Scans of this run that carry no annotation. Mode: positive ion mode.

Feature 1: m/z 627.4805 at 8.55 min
|ProductMz|Relative intensity %|
|:-:|:-:|
|191.073|16|
|198.799|15|
|207.102|15|
|223.973|17|
|226.958|18|
|247.170|18|
|279.053|15|
|299.264|16|
|307.176|15|
|314.275|16|
|319.190|21|
|322.335|15|
|333.171|15|
|342.678|21|
|345.202|32|
|357.266|26|
|375.223|16|
|445.319|15|
|446.354|19|
|471.347|15|
|499.787|16|
|553.345|15|
|559.412|25|
|559.468|15|
|593.403|16|
|625.471|34|
|625.921|27|
|627.477|100|

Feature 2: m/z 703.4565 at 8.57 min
|ProductMz|Relative intensity %|
|:-:|:-:|
|158.963|3|
|226.951|20|
|261.109|4|
|261.149|3|
|362.926|5|
|365.137|6|
|417.215|3|
|418.256|3|
|430.914|8|
|445.256|3|
|461.836|3|
|551.327|5|
|607.387|7|
|635.483|3|
|655.634|3|
|663.450|3|
|663.491|4|
|668.964|3|
|669.464|100|
|669.964|85|
|670.466|36|
|670.971|14|
|671.473|8|
|671.975|3|
|683.444|3|
|700.480|4|
|700.519|3|
|701.491|22|

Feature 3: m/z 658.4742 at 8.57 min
|ProductMz|Relative intensity %|
|:-:|:-:|
|117.091|13|
|173.150|38|
|185.138|27|
|214.156|16|
|233.079|10|
|233.177|17|
|243.177|14|
|289.229|10|
|385.181|10|
|387.280|15|
|401.230|100|
|402.237|29|
|403.232|12|
|429.285|10|
|495.261|12|
|543.383|19|
|588.441|10|
|589.448|13|
|607.396|10|
|623.429|12|
|654.442|13|
|654.943|19|
|655.442|42|
|655.484|37|
|655.555|10|
|655.947|12|
|656.481|20|
|658.478|38|

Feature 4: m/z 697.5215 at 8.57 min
|ProductMz|Relative intensity %|
|:-:|:-:|
|111.046|6|
|135.119|7|
|226.953|7|
|241.105|6|
|261.142|8|
|262.159|6|
|267.160|6|
|291.883|6|
|317.175|6|
|333.126|6|
|357.198|8|
|357.255|6|
|357.902|6|
|361.229|6|
|371.263|6|
|401.236|6|
|417.223|13|
|459.365|7|
|474.289|7|
|633.477|7|
|641.445|6|
|668.459|7|
|669.464|27|
|669.954|14|
|693.552|10|
|694.511|6|
|695.477|12|
|697.520|100|

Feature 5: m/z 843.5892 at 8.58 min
|ProductMz|Relative intensity %|
|:-:|:-:|
|158.963|7|
|203.038|3|
|226.946|4|
|265.963|8|
|365.155|4|
|375.208|3|
|430.919|4|
|499.378|4|
|595.374|4|
|599.425|3|
|669.469|4|
|669.966|4|
|708.487|3|
|771.238|4|
|779.510|5|
|790.553|4|
|808.716|4|
|817.601|4|
|819.530|4|
|821.586|3|
|839.645|5|
|839.823|4|
|840.544|7|
|840.595|4|
|841.057|4|
|841.591|13|
|841.661|7|
|843.593|100|

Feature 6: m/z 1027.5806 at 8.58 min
|ProductMz|Relative intensity %|
|:-:|:-:|
|111.115|3|
|158.967|4|
|176.079|3|
|226.950|9|
|244.098|4|
|255.063|4|
|262.146|3|
|274.181|3|
|287.136|3|
|315.262|3|
|329.276|3|
|359.725|3|
|362.192|4|
|362.236|3|
|363.211|7|
|365.134|100|
|366.139|24|
|430.919|4|
|450.260|3|
|643.451|3|
|677.401|5|
|685.430|12|
|686.441|4|
|687.448|3|
|687.496|3|
|688.000|3|
|1023.675|3|
|1025.700|5|

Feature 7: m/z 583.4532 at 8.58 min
|ProductMz|Relative intensity %|
|:-:|:-:|
|108.950|3|
|117.066|5|
|151.010|3|
|158.964|4|
|159.042|3|
|267.164|3|
|285.185|3|
|292.195|4|
|301.139|8|
|318.348|4|
|325.204|5|
|327.192|11|
|327.226|6|
|328.189|4|
|335.220|4|
|382.321|4|
|403.218|3|
|461.293|4|
|479.105|3|
|511.698|4|
|515.669|4|
|524.931|4|
|531.742|4|
|580.473|3|
|580.600|4|
|581.400|6|
|581.430|12|
|583.453|100|

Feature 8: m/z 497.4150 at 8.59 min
|ProductMz|Relative intensity %|
|:-:|:-:|
|90.978|3|
|105.037|3|
|158.961|2|
|214.206|3|
|222.800|2|
|226.953|11|
|230.053|3|
|241.110|3|
|243.135|3|
|261.116|4|
|291.896|2|
|292.167|2|
|312.970|2|
|317.347|4|
|337.254|3|
|347.671|4|
|385.383|3|
|394.429|3|
|410.260|2|
|426.849|3|
|432.351|3|
|457.503|2|
|476.427|2|
|494.380|3|
|494.888|2|
|495.317|3|
|495.402|2|
|497.416|100|

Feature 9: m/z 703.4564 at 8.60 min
|ProductMz|Relative intensity %|
|:-:|:-:|
|129.986|3|
|226.950|12|
|261.151|3|
|294.939|3|
|362.923|4|
|417.224|6|
|417.282|2|
|430.912|3|
|432.910|2|
|495.260|4|
|551.326|2|
|607.377|5|
|607.415|3|
|636.469|2|
|663.445|7|
|668.951|3|
|669.463|100|
|669.558|2|
|669.860|4|
|669.964|82|
|670.466|29|
|670.969|19|
|671.473|3|
|686.149|2|
|699.527|3|
|699.800|2|
|700.514|5|
|701.493|10|

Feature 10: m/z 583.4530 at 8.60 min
|ProductMz|Relative intensity %|
|:-:|:-:|
|119.090|7|
|129.067|5|
|139.079|4|
|143.025|4|
|146.169|4|
|147.082|4|
|158.963|5|
|185.145|4|
|198.081|5|
|227.122|5|
|273.927|5|
|286.243|5|
|289.137|5|
|299.167|4|
|303.194|4|
|328.196|5|
|329.203|15|
|330.200|9|
|330.243|5|
|343.234|4|
|345.225|5|
|367.333|4|
|466.547|4|
|516.359|4|
|519.400|4|
|527.416|4|
|581.404|7|
|583.449|100|

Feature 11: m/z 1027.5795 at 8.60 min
|ProductMz|Relative intensity %|
|:-:|:-:|
|123.039|3|
|129.990|3|
|158.964|4|
|187.997|3|
|226.953|5|
|226.985|4|
|296.243|3|
|362.243|3|
|362.923|4|
|363.238|4|
|363.938|4|
|364.172|3|
|365.134|100|
|366.136|26|
|367.145|5|
|367.209|3|
|378.783|3|
|457.354|3|
|468.241|3|
|641.433|3|
|685.428|16|
|686.434|13|
|687.417|3|
|688.454|3|
|911.628|3|
|1023.714|3|
|1024.435|3|
|1024.936|4|

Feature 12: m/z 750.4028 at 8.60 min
|ProductMz|Relative intensity %|
|:-:|:-:|
|191.142|8|
|387.206|8|
|431.116|9|
|442.291|8|
|487.170|8|
|521.209|7|
|631.427|10|
|637.276|7|
|653.324|9|
|669.464|10|
|669.963|15|
|670.461|7|
|685.437|11|
|686.433|10|
|693.346|37|
|694.342|11|
|695.334|12|
|696.340|8|
|709.376|100|
|709.471|8|
|710.375|56|
|711.375|60|
|712.376|21|
|713.375|8|
|747.042|8|
|747.509|8|
|747.995|8|
|748.507|14|

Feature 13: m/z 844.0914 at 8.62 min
|ProductMz|Relative intensity %|
|:-:|:-:|
|194.036|3|
|223.131|3|
|226.953|6|
|258.029|4|
|294.959|3|
|343.230|4|
|426.847|4|
|431.345|3|
|435.306|3|
|499.368|4|
|585.347|4|
|699.497|4|
|723.156|3|
|773.549|4|
|775.602|3|
|776.596|3|
|779.568|5|
|802.778|4|
|841.453|3|
|841.514|5|
|841.573|10|
|841.613|12|
|841.769|3|
|841.900|5|
|841.972|7|
|842.056|5|
|842.591|10|
|844.089|100|

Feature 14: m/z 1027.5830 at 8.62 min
|ProductMz|Relative intensity %|
|:-:|:-:|
|133.065|3|
|133.104|3|
|158.962|3|
|191.106|3|
|226.948|3|
|228.774|3|
|243.945|2|
|248.764|3|
|281.249|3|
|301.186|3|
|337.164|3|
|357.264|5|
|362.239|5|
|365.135|100|
|366.137|27|
|366.425|3|
|367.146|7|
|367.217|4|
|368.425|4|
|371.144|3|
|685.435|14|
|686.441|6|
|1022.721|3|
|1023.736|4|
|1025.449|3|
|1025.495|3|
|1025.762|3|
|1025.937|3|

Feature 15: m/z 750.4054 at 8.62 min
|ProductMz|Relative intensity %|
|:-:|:-:|
|147.117|6|
|226.972|5|
|251.086|5|
|315.053|5|
|331.143|8|
|387.213|7|
|388.204|5|
|471.154|7|
|487.179|5|
|488.183|5|
|491.169|5|
|653.314|5|
|669.463|4|
|669.967|10|
|670.467|7|
|685.439|8|
|686.436|6|
|693.351|12|
|694.349|13|
|695.345|18|
|696.395|5|
|709.380|100|
|709.525|5|
|710.383|30|
|711.377|45|
|712.385|13|
|747.532|8|
|748.513|9|

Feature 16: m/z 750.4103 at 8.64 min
|ProductMz|Relative intensity %|
|:-:|:-:|
|253.075|4|
|387.208|11|
|431.119|5|
|471.163|6|
|471.316|6|
|473.155|5|
|487.173|7|
|505.200|9|
|521.236|4|
|631.433|4|
|653.318|5|
|655.298|8|
|669.473|7|
|670.475|5|
|685.437|15|
|686.436|7|
|693.355|26|
|694.353|18|
|695.351|16|
|696.362|6|
|709.385|100|
|710.390|48|
|711.386|65|
|712.384|24|
|713.390|11|
|747.561|5|
|748.519|10|
|748.563|6|

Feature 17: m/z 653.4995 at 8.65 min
|ProductMz|Relative intensity %|
|:-:|:-:|
|121.104|7|
|128.024|7|
|147.076|6|
|150.101|6|
|158.962|6|
|186.899|6|
|226.957|8|
|231.200|6|
|241.105|12|
|272.270|6|
|317.171|6|
|318.826|6|
|337.104|6|
|369.268|6|
|399.216|10|
|401.231|73|
|402.241|9|
|416.299|6|
|419.258|7|
|530.334|8|
|570.753|6|
|616.915|6|
|628.771|12|
|639.376|6|
|649.492|8|
|650.458|10|
|651.499|12|
|653.500|100|

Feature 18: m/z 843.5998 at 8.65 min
|ProductMz|Relative intensity %|
|:-:|:-:|
|164.927|3|
|186.125|4|
|226.955|11|
|265.968|4|
|365.142|9|
|367.052|4|
|391.211|3|
|434.890|3|
|436.343|3|
|437.157|3|
|439.234|4|
|469.312|3|
|471.341|3|
|493.364|3|
|518.449|3|
|552.146|5|
|585.354|5|
|631.481|3|
|777.601|4|
|822.237|3|
|823.070|3|
|835.485|3|
|840.647|4|
|840.945|4|
|841.593|9|
|841.964|5|
|842.077|3|
|843.600|100|

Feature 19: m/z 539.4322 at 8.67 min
|ProductMz|Relative intensity %|
|:-:|:-:|
|90.869|6|
|93.068|5|
|121.037|5|
|142.936|7|
|153.051|6|
|197.984|6|
|199.002|6|
|252.904|5|
|261.106|5|
|265.959|5|
|265.997|5|
|311.195|6|
|329.165|14|
|329.195|5|
|367.333|5|
|386.914|5|
|392.240|5|
|412.834|5|
|424.900|7|
|466.831|7|
|469.337|11|
|470.330|9|
|470.361|5|
|487.370|5|
|500.273|7|
|536.847|6|
|537.414|7|
|539.428|100|

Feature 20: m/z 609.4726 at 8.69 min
|ProductMz|Relative intensity %|
|:-:|:-:|
|76.103|3|
|128.109|4|
|137.075|4|
|147.119|3|
|210.125|5|
|211.099|5|
|265.144|4|
|278.287|4|
|294.182|4|
|308.206|4|
|308.859|4|
|329.173|5|
|349.207|4|
|371.223|4|
|456.376|3|
|534.830|4|
|551.444|3|
|590.743|5|
|593.399|4|
|606.296|5|
|606.480|9|
|606.932|4|
|607.428|7|
|607.443|9|
|607.488|12|
|607.746|5|
|607.939|4|
|609.471|100|

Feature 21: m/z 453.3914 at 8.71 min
|ProductMz|Relative intensity %|
|:-:|:-:|
|135.017|10|
|173.972|3|
|198.177|7|
|244.237|6|
|252.887|9|
|255.207|7|
|272.144|7|
|273.731|4|
|273.777|4|
|277.170|6|
|345.197|8|
|351.257|8|
|358.328|7|
|388.718|3|
|450.008|4|
|450.261|5|
|450.379|6|
|451.254|6|
|451.300|7|
|453.391|100|

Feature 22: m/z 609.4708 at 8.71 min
|ProductMz|Relative intensity %|
|:-:|:-:|
|109.104|9|
|129.984|7|
|139.131|7|
|158.961|9|
|187.837|9|
|200.096|8|
|219.095|7|
|257.145|6|
|265.963|7|
|270.245|10|
|299.161|8|
|311.131|7|
|357.892|8|
|367.267|8|
|370.245|7|
|395.368|8|
|455.335|7|
|472.367|7|
|497.358|9|
|501.936|7|
|539.521|7|
|542.889|8|
|606.463|16|
|607.430|10|
|607.444|9|
|607.465|10|
|607.915|7|
|609.479|100|

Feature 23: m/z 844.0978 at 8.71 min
|ProductMz|Relative intensity %|
|:-:|:-:|
|158.967|3|
|226.949|4|
|285.179|3|
|365.143|3|
|440.943|4|
|469.926|3|
|475.249|3|
|504.407|3|
|597.270|3|
|601.440|4|
|641.477|3|
|643.432|4|
|643.470|3|
|647.423|3|
|752.447|3|
|808.136|3|
|812.789|3|
|819.089|3|
|821.213|3|
|840.108|4|
|840.590|3|
|840.635|3|
|841.413|3|
|841.593|12|
|841.929|4|
|842.219|3|
|842.575|9|
|844.094|100|

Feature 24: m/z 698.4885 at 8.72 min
|ProductMz|Relative intensity %|
|:-:|:-:|
|162.169|2|
|226.948|9|
|261.105|3|
|277.147|2|
|317.172|3|
|341.222|2|
|356.975|2|
|362.924|2|
|381.907|2|
|387.237|2|
|413.268|2|
|417.225|5|
|418.224|2|
|418.300|2|
|430.919|3|
|523.230|2|
|601.179|2|
|643.992|2|
|669.474|3|
|671.984|2|
|676.978|2|
|693.636|2|
|695.497|4|
|695.550|3|
|696.031|2|
|696.471|4|
|696.519|4|
|698.488|100|

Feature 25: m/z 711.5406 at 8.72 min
|ProductMz|Relative intensity %|
|:-:|:-:|
|142.962|8|
|164.922|16|
|213.103|6|
|221.126|7|
|232.901|7|
|233.077|14|
|251.128|6|
|311.219|6|
|371.240|11|
|401.229|12|
|403.244|8|
|419.765|6|
|429.286|25|
|429.337|6|
|431.270|17|
|457.293|9|
|643.434|27|
|644.433|13|
|676.509|6|
|687.517|8|
|693.961|7|
|707.526|7|
|707.577|9|
|709.526|8|
|709.543|6|
|709.561|7|
|709.733|9|
|711.532|100|

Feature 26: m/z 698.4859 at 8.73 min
|ProductMz|Relative intensity %|
|:-:|:-:|
|158.969|3|
|226.952|8|
|239.120|2|
|311.294|2|
|329.244|2|
|387.076|1|
|416.224|2|
|417.218|2|
|430.913|2|
|475.370|1|
|585.595|1|
|630.486|2|
|631.479|2|
|661.951|2|
|662.076|1|
|669.464|3|
|669.971|2|
|694.513|2|
|695.515|4|
|695.523|5|
|696.133|2|
|696.298|2|
|696.492|3|
|696.519|2|
|696.676|2|
|696.975|9|
|698.487|100|

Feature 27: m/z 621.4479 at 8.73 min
|ProductMz|Relative intensity %|
|:-:|:-:|
|105.070|5|
|123.115|6|
|132.985|6|
|142.938|5|
|189.156|5|
|211.095|10|
|212.102|7|
|226.949|5|
|248.165|5|
|281.130|5|
|281.170|5|
|299.147|5|
|312.876|5|
|315.174|5|
|333.203|5|
|341.203|6|
|363.314|6|
|405.230|5|
|433.345|11|
|434.346|7|
|552.909|5|
|554.400|6|
|590.069|5|
|591.418|6|
|616.353|6|
|618.428|6|
|619.453|22|
|621.446|100|

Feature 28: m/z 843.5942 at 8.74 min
|ProductMz|Relative intensity %|
|:-:|:-:|
|117.092|3|
|174.156|3|
|185.132|3|
|226.955|6|
|283.050|3|
|291.167|3|
|296.991|3|
|365.124|4|
|377.292|3|
|529.447|3|
|573.317|4|
|637.638|3|
|643.433|4|
|762.544|3|
|773.580|4|
|779.406|6|
|779.554|3|
|780.422|4|
|794.714|4|
|813.559|4|
|818.342|3|
|839.560|8|
|840.616|7|
|841.075|4|
|841.243|3|
|841.581|11|
|841.925|4|
|843.590|100|

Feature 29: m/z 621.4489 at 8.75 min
|ProductMz|Relative intensity %|
|:-:|:-:|
|117.066|9|
|164.922|9|
|191.083|10|
|206.993|10|
|211.094|15|
|217.072|9|
|235.125|9|
|259.167|9|
|262.217|9|
|273.112|9|
|275.276|9|
|341.222|10|
|351.033|9|
|363.231|9|
|369.213|9|
|380.706|9|
|382.240|9|
|417.166|10|
|433.345|10|
|457.276|10|
|574.079|9|
|587.503|10|
|588.390|10|
|590.905|12|
|591.316|11|
|618.490|9|
|619.448|39|
|621.451|100|

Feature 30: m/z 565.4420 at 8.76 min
|ProductMz|Relative intensity %|
|:-:|:-:|
|90.980|8|
|126.024|7|
|142.938|7|
|158.968|15|
|226.948|13|
|226.988|7|
|262.131|7|
|275.045|7|
|275.173|7|
|283.284|6|
|296.344|6|
|308.149|8|
|310.296|7|
|312.212|6|
|327.230|6|
|339.194|8|
|350.214|6|
|380.245|6|
|389.263|7|
|408.306|6|
|429.781|8|
|490.869|6|
|500.355|7|
|532.344|8|
|539.146|8|
|562.452|6|
|563.421|15|
|565.442|100|

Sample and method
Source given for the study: Homo sapiens
Instrument: maXis
Study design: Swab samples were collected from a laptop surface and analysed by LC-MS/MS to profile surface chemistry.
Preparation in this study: Swabs of laptop surface extracted and analysed by LC-MS/MS on a Bruker maXis instrument.
This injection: setting: laptop surface; material: laptop surface swab
Project: laptop v3
Keywords: Laptop
Repository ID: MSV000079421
